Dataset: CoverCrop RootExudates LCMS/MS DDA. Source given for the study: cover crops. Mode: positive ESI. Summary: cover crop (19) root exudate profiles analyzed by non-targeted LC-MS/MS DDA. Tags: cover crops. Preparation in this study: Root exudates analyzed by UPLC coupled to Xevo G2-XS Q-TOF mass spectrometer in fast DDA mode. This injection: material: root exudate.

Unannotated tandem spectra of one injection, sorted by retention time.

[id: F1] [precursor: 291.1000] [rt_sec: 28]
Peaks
- 96.055  9
- 102.057  10
- 112.051  8
- 114.070  7
- 118.049  11
- 140.048  8
- 158.057  100
- 160.078  8
- 190.079  10
- 190.088  17
//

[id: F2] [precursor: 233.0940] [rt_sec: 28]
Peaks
- 70.066  47
- 99.048  30
- 102.057  28
- 114.063  44
- 114.069  52
- 114.074  64
- 115.079  30
- 130.055  38
- 132.079  100
- 158.065  36
//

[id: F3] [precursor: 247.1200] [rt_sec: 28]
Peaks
- 69.044  6
- 70.066  8
- 84.045  5
- 96.058  10
- 102.059  5
- 114.067  100
- 116.070  5
- 128.082  16
- 130.051  5
- 146.092  27
//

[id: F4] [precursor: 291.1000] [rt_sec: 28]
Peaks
- 96.055  14
- 114.068  13
- 115.077  18
- 140.041  16
- 158.057  100
- 160.073  14
- 172.071  14
- 174.087  19
- 185.105  13
- 190.081  21
//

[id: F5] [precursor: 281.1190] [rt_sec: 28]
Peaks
- 107.049  11
- 122.097  8
- 132.063  10
- 133.064  8
- 134.060  99
- 148.075  8
- 150.092  18
- 176.071  14
- 235.145  100
- 236.148  10
//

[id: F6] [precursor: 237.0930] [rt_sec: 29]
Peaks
- 122.097  81
- 131.075  16
- 146.097  19
- 148.113  36
- 158.099  12
- 174.092  21
- 175.123  14
- 191.119  100
- 192.104  15
- 219.113  8
//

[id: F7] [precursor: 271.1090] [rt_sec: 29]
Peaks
- 109.063  9
- 110.069  42
- 112.072  10
- 112.079  15
- 128.080  14
- 138.066  100
- 138.076  20
- 139.069  9
- 152.083  15
- 170.093  52
//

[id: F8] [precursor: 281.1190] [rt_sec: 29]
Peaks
- 60.082  3
- 107.049  12
- 133.065  12
- 134.060  100
- 135.064  5
- 147.044  6
- 148.076  9
- 176.071  14
- 235.144  94
- 236.148  12
//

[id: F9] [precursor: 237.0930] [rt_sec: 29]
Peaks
- 121.085  8
- 122.098  100
- 146.098  22
- 148.113  56
- 174.091  23
- 175.127  16
- 191.118  78
- 192.104  30
- 219.113  20
- 220.096  14
//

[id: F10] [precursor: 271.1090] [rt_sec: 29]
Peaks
- 109.065  13
- 110.072  32
- 112.076  27
- 112.083  11
- 138.066  100
- 138.074  32
- 139.077  10
- 152.082  26
- 170.094  52
- 208.144  10
//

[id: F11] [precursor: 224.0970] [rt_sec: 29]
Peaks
- 122.097  100
- 134.097  43
- 135.103  22
- 136.112  10
- 145.090  25
- 160.114  22
- 162.091  96
- 164.108  26
- 180.103  50
- 188.113  8
//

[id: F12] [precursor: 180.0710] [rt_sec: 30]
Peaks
- 106.066  8
- 107.071  8
- 120.081  28
- 121.089  22
- 122.096  8
- 134.097  36
- 135.104  100
- 136.110  17
- 151.064  11
- 162.092  14
//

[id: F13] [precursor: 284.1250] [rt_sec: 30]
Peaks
- 122.094  46
- 135.068  57
- 136.069  54
- 137.068  46
- 181.097  52
- 194.119  59
- 195.126  40
- 238.154  100
- 239.144  38
- 267.134  40
//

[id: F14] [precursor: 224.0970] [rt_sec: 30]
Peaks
- 122.096  71
- 134.098  60
- 135.105  15
- 145.085  28
- 145.094  19
- 160.113  60
- 162.092  100
- 164.108  18
- 180.104  51
- 188.110  19
//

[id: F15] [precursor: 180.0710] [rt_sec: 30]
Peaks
- 106.065  11
- 107.075  16
- 120.082  31
- 121.088  26
- 122.098  10
- 134.097  49
- 135.104  100
- 136.111  14
- 151.062  12
- 162.097  9
//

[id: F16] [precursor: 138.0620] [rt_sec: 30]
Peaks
- 77.039  17
- 80.050  12
- 91.054  13
- 93.070  10
- 94.065  100
- 95.073  63
- 96.080  16
- 108.081  32
- 110.096  14
- 123.068  10
//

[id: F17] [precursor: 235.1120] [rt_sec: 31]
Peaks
- 105.070  13
- 106.067  9
- 107.053  10
- 116.051  12
- 122.099  5
- 134.061  71
- 147.041  6
- 151.063  9
- 152.071  6
- 178.088  100
//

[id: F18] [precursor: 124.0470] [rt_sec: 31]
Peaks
- 77.039  71
- 78.034  34
- 79.053  25
- 80.050  100
- 80.057  19
- 81.053  15
- 81.059  26
- 94.065  25
- 106.064  28
- 106.070  16
//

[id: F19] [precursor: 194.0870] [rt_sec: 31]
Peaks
- 106.065  9
- 120.081  7
- 121.090  49
- 122.097  100
- 134.096  8
- 134.104  9
- 135.108  18
- 148.113  83
- 149.120  22
- 179.097  7
//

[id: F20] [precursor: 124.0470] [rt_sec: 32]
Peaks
- 77.040  73
- 78.035  42
- 79.054  33
- 80.050  100
- 81.055  30
- 81.065  8
- 94.066  8
- 95.072  9
- 106.068  20
- 109.060  8
//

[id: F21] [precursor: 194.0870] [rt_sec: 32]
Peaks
- 106.067  6
- 107.075  7
- 120.082  11
- 121.089  30
- 122.098  100
- 123.101  11
- 134.096  23
- 135.105  8
- 148.114  80
- 149.117  15
//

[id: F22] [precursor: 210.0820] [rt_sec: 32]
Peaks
- 117.067  22
- 120.084  17
- 121.089  100
- 122.103  24
- 123.102  16
- 124.074  28
- 136.082  24
- 136.114  16
- 146.096  20
- 164.109  64
//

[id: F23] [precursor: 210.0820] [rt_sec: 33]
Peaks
- 108.086  16
- 121.088  70
- 122.098  14
- 124.080  75
- 135.095  18
- 136.074  30
- 136.081  22
- 146.067  20
- 164.108  100
- 164.121  15
//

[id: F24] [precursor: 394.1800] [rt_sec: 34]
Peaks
- 180.076  5
- 191.025  6
- 221.056  7
- 226.137  8
- 226.149  7
- 244.157  100
- 245.159  12
- 262.158  7
- 376.188  11
- 376.208  10
//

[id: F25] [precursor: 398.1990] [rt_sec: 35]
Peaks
- 128.071  3
- 140.003  3
- 206.088  4
- 235.109  3
- 235.144  9
- 281.151  100
- 281.162  33
- 282.153  11
- 339.139  3
- 381.190  6
//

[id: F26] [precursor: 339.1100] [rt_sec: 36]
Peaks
- 134.057  25
- 134.066  49
- 135.062  29
- 152.078  20
- 162.059  100
- 189.089  16
- 233.124  18
- 255.093  19
- 255.104  21
- 333.272  19
//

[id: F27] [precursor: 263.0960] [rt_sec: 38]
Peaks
- 98.064  39
- 116.082  36
- 117.088  30
- 118.082  18
- 118.089  54
- 126.057  25
- 130.049  100
- 130.056  54
- 146.101  29
- 162.087  25
//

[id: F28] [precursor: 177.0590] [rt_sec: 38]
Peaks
- 56.050  17
- 56.055  14
- 72.044  100
- 72.943  18
- 118.049  16
- 118.067  13
- 120.076  11
- 120.084  24
- 136.057  20
- 136.076  18
//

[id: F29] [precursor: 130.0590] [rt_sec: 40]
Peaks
- 50.015  5
- 55.050  5
- 56.055  15
- 70.065  33
- 77.038  5
- 84.045  17
- 84.053  5
- 84.083  100
- 86.058  5
- 130.063  10
//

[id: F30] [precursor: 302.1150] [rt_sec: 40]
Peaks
- 80.054  57
- 102.055  20
- 118.050  33
- 126.057  100
- 130.055  31
- 151.097  20
- 152.087  17
- 154.051  62
- 160.072  75
- 177.099  30
//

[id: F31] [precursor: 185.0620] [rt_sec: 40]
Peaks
- 65.040  13
- 83.062  100
- 85.032  20
- 87.064  13
- 98.989  13
- 99.057  13
- 109.073  17
- 123.058  14
- 125.071  13
- 125.078  23
//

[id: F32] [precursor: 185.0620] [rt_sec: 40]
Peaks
- 83.060  100
- 83.067  37
- 84.063  11
- 85.038  12
- 95.061  24
- 109.074  28
- 109.083  11
- 123.059  24
- 125.072  63
- 167.084  19
//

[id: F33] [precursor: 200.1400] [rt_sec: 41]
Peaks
- 83.091  28
- 84.055  27
- 84.062  59
- 96.057  100
- 112.111  57
- 112.118  75
- 113.116  21
- 130.059  39
- 142.055  17
- 142.065  82
//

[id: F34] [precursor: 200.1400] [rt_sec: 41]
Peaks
- 72.049  9
- 83.086  12
- 84.055  39
- 96.057  62
- 112.113  100
- 130.059  35
- 130.067  7
- 140.076  6
- 142.060  26
- 183.159  8
//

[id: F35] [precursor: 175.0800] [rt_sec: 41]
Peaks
- 56.047  13
- 70.067  100
- 74.062  8
- 79.053  6
- 102.053  6
- 102.060  7
- 103.052  5
- 112.080  19
- 132.080  12
- 159.100  14
//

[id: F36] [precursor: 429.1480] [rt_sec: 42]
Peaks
- 151.058  34
- 151.064  43
- 207.088  25
- 223.089  35
- 235.080  46
- 250.088  33
- 253.094  43
- 271.102  35
- 328.126  100
- 372.148  63
//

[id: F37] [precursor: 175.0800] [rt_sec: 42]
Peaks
- 70.065  100
- 82.065  14
- 91.059  12
- 101.071  9
- 103.051  8
- 106.059  9
- 131.076  15
- 142.070  12
- 146.104  14
- 159.099  11
//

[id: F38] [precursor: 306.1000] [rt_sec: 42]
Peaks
- 72.046  61
- 84.044  45
- 118.047  43
- 118.053  39
- 130.048  52
- 135.076  47
- 155.087  41
- 168.069  60
- 177.087  34
- 186.026  100
//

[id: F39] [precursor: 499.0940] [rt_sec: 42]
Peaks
- 122.027  8
- 151.984  38
- 195.027  9
- 231.044  34
- 241.031  100
- 242.033  6
- 249.054  13
- 265.033  6
- 307.042  7
- 352.062  5
//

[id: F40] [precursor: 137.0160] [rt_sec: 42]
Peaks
- 77.039  12
- 82.040  15
- 91.055  8
- 92.027  13
- 94.041  20
- 94.066  51
- 95.073  26
- 108.082  26
- 110.035  56
- 119.036  100
//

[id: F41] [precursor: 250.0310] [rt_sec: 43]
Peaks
- 84.043  100
- 84.048  56
- 120.011  31
- 122.028  30
- 130.050  30
- 154.050  18
- 156.067  18
- 186.023  35
- 188.039  17
- 232.033  23
//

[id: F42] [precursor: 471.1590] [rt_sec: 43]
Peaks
- 144.065  16
- 192.065  4
- 213.092  11
- 243.099  4
- 255.098  100
- 256.103  11
- 285.109  37
- 303.119  12
- 321.129  15
- 417.151  8
//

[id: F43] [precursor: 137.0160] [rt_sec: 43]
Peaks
- 77.039  14
- 82.040  13
- 92.025  13
- 93.070  13
- 94.041  16
- 94.066  83
- 95.074  53
- 108.082  31
- 110.035  49
- 119.036  100
//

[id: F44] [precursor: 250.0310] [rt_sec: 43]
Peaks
- 84.045  100
- 84.050  25
- 120.014  12
- 122.031  30
- 130.051  42
- 142.033  13
- 156.065  11
- 185.041  14
- 186.024  11
- 232.025  13
//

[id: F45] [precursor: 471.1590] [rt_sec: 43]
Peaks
- 110.063  8
- 177.091  8
- 192.073  10
- 213.086  14
- 255.099  100
- 285.101  25
- 285.116  36
- 303.126  20
- 321.142  10
- 417.158  8
//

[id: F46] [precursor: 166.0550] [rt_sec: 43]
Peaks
- 77.040  12
- 92.051  20
- 106.066  29
- 107.073  100
- 108.077  11
- 120.082  78
- 121.076  21
- 121.088  19
- 148.074  30
- 151.061  14
//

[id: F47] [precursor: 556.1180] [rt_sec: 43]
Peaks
- 130.049  13
- 145.063  5
- 177.033  17
- 231.042  28
- 231.055  5
- 235.021  14
- 298.055  100
- 299.053  6
- 352.059  9
- 427.096  15
//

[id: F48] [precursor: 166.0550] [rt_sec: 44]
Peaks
- 77.040  11
- 92.055  7
- 106.071  10
- 107.074  100
- 120.081  39
- 121.078  9
- 122.099  8
- 148.076  38
- 151.062  9
- 151.068  7
//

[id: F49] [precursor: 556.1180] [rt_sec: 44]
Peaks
- 130.049  11
- 130.056  5
- 177.028  10
- 231.045  28
- 235.023  11
- 288.066  5
- 298.053  100
- 299.057  6
- 409.083  6
- 427.095  8
//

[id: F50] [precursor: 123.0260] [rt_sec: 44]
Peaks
- 77.033  3
- 77.040  24
- 78.035  42
- 79.057  8
- 80.050  100
- 81.056  7
- 94.065  10
- 94.072  8
- 105.053  3
- 106.064  7
//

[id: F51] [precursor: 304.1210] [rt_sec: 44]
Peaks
- 70.066  38
- 84.045  17
- 112.076  100
- 114.060  30
- 116.075  18
- 154.065  20
- 172.068  40
- 172.076  51
- 181.094  20
- 185.096  22
//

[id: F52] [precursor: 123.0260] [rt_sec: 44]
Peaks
- 77.039  13
- 78.036  56
- 79.037  5
- 79.054  8
- 80.049  100
- 94.065  5
- 95.062  3
- 96.048  9
- 106.063  8
- 109.056  3
//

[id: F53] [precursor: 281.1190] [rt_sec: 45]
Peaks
- 105.073  4
- 107.049  7
- 133.065  10
- 134.061  100
- 135.068  4
- 147.045  4
- 148.077  8
- 176.072  14
- 235.145  97
- 236.145  8
//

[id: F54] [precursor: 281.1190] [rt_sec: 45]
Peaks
- 107.049  10
- 107.056  4
- 133.066  12
- 134.061  95
- 148.077  10
- 176.070  13
- 235.114  4
- 235.144  100
- 236.149  13
- 264.095  4
//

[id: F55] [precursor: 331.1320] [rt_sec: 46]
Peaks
- 96.054  25
- 137.054  45
- 137.060  100
- 155.075  36
- 177.096  63
- 177.106  42
- 194.094  39
- 198.116  37
- 228.091  26
- 230.111  48
//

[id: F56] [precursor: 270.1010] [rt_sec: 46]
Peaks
- 70.065  100
- 102.054  23
- 110.076  21
- 112.081  43
- 138.064  79
- 138.071  21
- 152.088  23
- 154.089  21
- 170.094  49
- 214.121  27
//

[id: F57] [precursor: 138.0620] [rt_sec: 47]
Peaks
- 77.039  8
- 91.055  7
- 94.065  33
- 95.073  13
- 106.066  8
- 108.081  100
- 120.081  28
- 121.089  68
- 122.061  12
- 123.068  11
//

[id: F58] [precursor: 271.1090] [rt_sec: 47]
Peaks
- 109.065  11
- 110.069  15
- 112.073  12
- 114.058  13
- 128.078  21
- 138.068  100
- 152.080  22
- 152.087  15
- 170.090  19
- 170.101  11
//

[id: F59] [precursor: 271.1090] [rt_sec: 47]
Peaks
- 109.066  14
- 110.072  24
- 112.078  17
- 128.078  8
- 138.068  100
- 139.052  10
- 152.084  20
- 165.078  8
- 170.092  24
- 170.102  33
//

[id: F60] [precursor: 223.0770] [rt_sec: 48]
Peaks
- 108.081  100
- 122.096  35
- 134.093  68
- 134.100  86
- 135.103  28
- 145.086  50
- 160.115  32
- 162.090  49
- 177.101  37
- 178.089  35
//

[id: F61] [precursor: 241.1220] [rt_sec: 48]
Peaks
- 83.061  89
- 84.080  59
- 109.076  67
- 109.082  79
- 111.057  66
- 122.094  100
- 152.108  66
- 185.088  61
- 196.099  81
- 232.070  74
//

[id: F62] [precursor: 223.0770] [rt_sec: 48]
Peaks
- 106.066  23
- 108.081  100
- 109.082  12
- 134.096  63
- 134.104  12
- 145.095  22
- 160.110  24
- 162.091  23
- 177.101  50
- 177.108  17
//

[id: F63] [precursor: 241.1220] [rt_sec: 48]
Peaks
- 110.063  50
- 122.096  68
- 122.100  42
- 123.082  61
- 128.105  46
- 152.107  78
- 168.102  80
- 185.091  48
- 195.118  48
- 196.098  100
//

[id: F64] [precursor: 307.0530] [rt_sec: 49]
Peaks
- 84.045  100
- 114.055  16
- 116.016  16
- 130.052  33
- 131.046  18
- 143.044  17
- 162.021  23
- 177.036  31
- 185.033  18
- 185.042  22
//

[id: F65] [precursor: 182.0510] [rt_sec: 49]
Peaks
- 77.038  7
- 91.055  100
- 92.062  5
- 95.045  8
- 95.051  22
- 119.050  24
- 119.056  7
- 120.083  9
- 123.047  12
- 136.078  13
//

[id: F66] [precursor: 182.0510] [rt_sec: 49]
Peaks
- 77.039  13
- 91.054  100
- 95.050  25
- 119.048  29
- 119.055  9
- 120.059  8
- 120.083  13
- 123.046  16
- 136.071  7
- 136.081  8
//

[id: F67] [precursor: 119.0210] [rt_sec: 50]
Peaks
- 65.038  19
- 65.046  8
- 77.036  7
- 77.044  27
- 89.042  5
- 91.054  100
- 92.054  41
- 93.041  14
- 102.096  10
//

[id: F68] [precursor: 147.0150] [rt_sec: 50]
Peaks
- 65.039  29
- 80.052  11
- 88.039  21
- 91.055  100
- 92.045  12
- 92.055  40
- 104.054  12
- 105.039  13
- 117.062  13
- 119.049  22
//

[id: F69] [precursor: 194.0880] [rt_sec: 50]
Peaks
- 91.055  27
- 107.046  29
- 107.054  84
- 121.089  46
- 122.086  24
- 122.098  100
- 135.042  61
- 148.111  93
- 148.117  27
- 149.122  62
//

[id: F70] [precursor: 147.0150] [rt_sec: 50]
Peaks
- 60.988  8
- 65.037  15
- 88.040  19
- 91.054  100
- 91.063  32
- 103.058  8
- 104.059  9
- 119.053  11
- 120.085  13
- 132.080  8
//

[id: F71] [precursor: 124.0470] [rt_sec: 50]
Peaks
- 77.040  44
- 78.032  17
- 79.061  18
- 80.050  100
- 83.063  39
- 96.082  17
- 106.065  31
- 107.059  72
- 107.067  24
- 108.047  11
//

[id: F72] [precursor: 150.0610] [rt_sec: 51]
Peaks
- 77.038  20
- 91.053  18
- 92.048  18
- 103.052  18
- 103.058  24
- 106.070  49
- 117.060  17
- 118.065  18
- 120.080  100
- 121.088  25
//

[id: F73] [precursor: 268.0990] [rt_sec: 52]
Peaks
- 94.063  7
- 110.071  14
- 120.011  7
- 126.977  8
- 136.061  19
- 136.077  100
- 137.082  9
- 153.108  10
- 179.085  6
- 194.072  7
//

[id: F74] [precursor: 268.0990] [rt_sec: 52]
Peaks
- 94.043  6
- 114.065  10
- 122.102  6
- 136.059  15
- 136.078  100
- 137.078  8
- 137.083  6
- 161.065  12
- 162.089  6
- 182.084  7
//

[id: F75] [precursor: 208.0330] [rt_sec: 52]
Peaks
- 73.010  6
- 85.984  6
- 93.010  9
- 119.017  100
- 120.078  9
- 121.093  29
- 122.097  18
- 146.096  8
- 162.111  8
- 190.091  6
//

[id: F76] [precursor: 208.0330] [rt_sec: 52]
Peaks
- 91.023  10
- 119.016  100
- 120.082  9
- 121.097  12
- 122.095  26
- 122.101  16
- 131.073  10
- 136.080  10
- 163.126  14
- 164.075  8
//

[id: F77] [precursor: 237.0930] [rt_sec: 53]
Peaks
- 122.093  19
- 122.100  32
- 122.107  24
- 146.094  17
- 148.116  40
- 164.115  20
- 174.093  29
- 178.091  34
- 191.120  100
- 220.109  18
//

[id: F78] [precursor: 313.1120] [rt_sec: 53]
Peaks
- 108.084  27
- 109.091  17
- 116.953  16
- 121.092  18
- 122.097  100
- 167.089  16
- 180.125  27
- 181.137  19
- 250.108  16
- 253.140  21
//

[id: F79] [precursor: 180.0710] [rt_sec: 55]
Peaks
- 106.068  31
- 107.077  28
- 108.085  25
- 120.082  54
- 122.096  23
- 134.097  65
- 135.104  100
- 136.071  49
- 136.082  34
- 162.095  25
//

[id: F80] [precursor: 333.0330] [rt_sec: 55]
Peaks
- 84.083  6
- 98.977  8
- 113.986  20
- 125.988  10
- 128.986  6
- 128.993  10
- 186.009  100
- 213.021  11
- 228.015  16
- 228.027  21
//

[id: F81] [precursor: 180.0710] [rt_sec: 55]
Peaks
- 106.069  15
- 107.074  26
- 110.036  15
- 120.077  16
- 120.083  23
- 134.095  34
- 134.103  20
- 135.105  100
- 136.078  82
- 136.108  25
//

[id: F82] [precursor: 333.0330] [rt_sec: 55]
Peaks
- 98.974  19
- 98.979  21
- 98.984  15
- 110.103  9
- 113.986  31
- 113.999  8
- 125.987  11
- 168.005  10
- 186.007  100
- 228.017  30
//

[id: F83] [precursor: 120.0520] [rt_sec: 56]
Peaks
- 65.044  8
- 77.039  100
- 91.054  10
- 92.048  12
- 92.062  16
- 102.033  9
- 102.042  7
- 103.048  8
- 103.056  34
- 106.067  5
//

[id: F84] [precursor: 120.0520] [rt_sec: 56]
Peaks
- 77.038  100
- 80.051  27
- 91.056  33
- 103.053  42
- 103.058  27
- 104.051  13
- 105.063  7
- 106.070  8
- 118.067  13
- 118.074  18
//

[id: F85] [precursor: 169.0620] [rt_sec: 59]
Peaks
- 83.060  100
- 83.069  41
- 96.044  25
- 96.053  20
- 109.077  35
- 111.102  26
- 123.058  24
- 123.095  24
- 124.107  18
- 134.104  18
//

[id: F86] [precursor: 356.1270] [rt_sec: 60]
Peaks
- 70.069  23
- 123.079  40
- 150.089  25
- 151.068  20
- 165.109  28
- 196.089  21
- 237.107  20
- 255.113  100
- 256.103  23
- 263.127  19
//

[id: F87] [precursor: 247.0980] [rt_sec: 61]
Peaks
- 72.077  36
- 72.087  46
- 84.046  100
- 110.098  10
- 130.055  30
- 138.094  35
- 156.102  29
- 164.988  13
- 166.054  15
- 184.096  36
//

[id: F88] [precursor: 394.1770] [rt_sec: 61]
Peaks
- 86.096  13
- 144.011  8
- 205.136  7
- 226.141  7
- 226.154  14
- 242.971  8
- 244.155  100
- 305.047  9
- 358.188  8
- 376.194  17
//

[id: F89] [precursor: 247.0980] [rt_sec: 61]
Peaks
- 72.080  31
- 84.045  100
- 130.053  17
- 134.102  24
- 137.113  11
- 138.098  16
- 155.009  10
- 184.089  14
- 184.097  40
- 184.107  13
//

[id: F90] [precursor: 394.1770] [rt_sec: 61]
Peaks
- 144.062  8
- 152.046  9
- 163.982  8
- 189.096  14
- 212.109  9
- 244.157  100
- 245.161  16
- 245.172  13
- 261.102  9
- 262.169  12
//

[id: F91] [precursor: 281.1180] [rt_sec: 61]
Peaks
- 105.072  5
- 107.051  8
- 133.063  8
- 134.061  100
- 147.046  6
- 148.076  11
- 166.088  7
- 176.070  16
- 235.144  89
- 236.150  14
//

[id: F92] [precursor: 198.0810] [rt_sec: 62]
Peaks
- 91.058  18
- 94.064  29
- 108.082  100
- 109.085  14
- 109.091  16
- 110.095  27
- 139.089  21
- 139.098  21
- 140.107  22
- 163.122  14
//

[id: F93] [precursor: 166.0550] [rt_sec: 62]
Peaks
- 95.063  24
- 103.054  40
- 103.060  26
- 106.064  30
- 107.074  48
- 120.080  100
- 120.087  78
- 121.083  19
- 122.098  31
- 151.061  43
//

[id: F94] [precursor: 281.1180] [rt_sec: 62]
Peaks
- 107.049  9
- 133.066  9
- 134.060  100
- 147.043  6
- 148.077  12
- 166.085  5
- 176.070  12
- 235.107  5
- 235.144  85
- 236.147  13
//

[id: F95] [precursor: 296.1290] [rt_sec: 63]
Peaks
- 138.057  13
- 164.109  100
- 165.098  13
- 180.101  15
- 193.131  27
- 207.154  35
- 233.138  13
- 237.130  12
- 239.145  13
- 279.114  16
//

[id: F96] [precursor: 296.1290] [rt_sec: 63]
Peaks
- 123.089  28
- 125.069  17
- 135.089  24
- 144.031  16
- 149.090  15
- 164.107  100
- 164.116  63
- 181.134  25
- 195.085  20
- 271.111  18
//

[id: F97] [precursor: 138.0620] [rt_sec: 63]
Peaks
- 77.039  84
- 77.043  32
- 80.051  20
- 91.055  100
- 93.070  87
- 94.066  89
- 95.073  56
- 103.054  30
- 108.081  40
- 120.081  97
//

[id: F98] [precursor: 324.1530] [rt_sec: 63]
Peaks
- 107.075  13
- 108.079  27
- 138.094  32
- 150.090  100
- 150.100  20
- 151.100  14
- 205.094  15
- 206.077  23
- 206.089  15
- 221.131  24
//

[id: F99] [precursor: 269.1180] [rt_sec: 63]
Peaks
- 108.083  31
- 112.073  21
- 122.090  40
- 122.099  100
- 133.063  18
- 137.050  43
- 181.111  96
- 191.106  22
- 210.114  23
- 223.120  24
//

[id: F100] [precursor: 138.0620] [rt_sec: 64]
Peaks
- 77.039  100
- 80.051  26
- 91.054  73
- 93.070  56
- 94.065  80
- 95.073  33
- 108.080  16
- 108.086  17
- 110.097  17
- 120.080  68
//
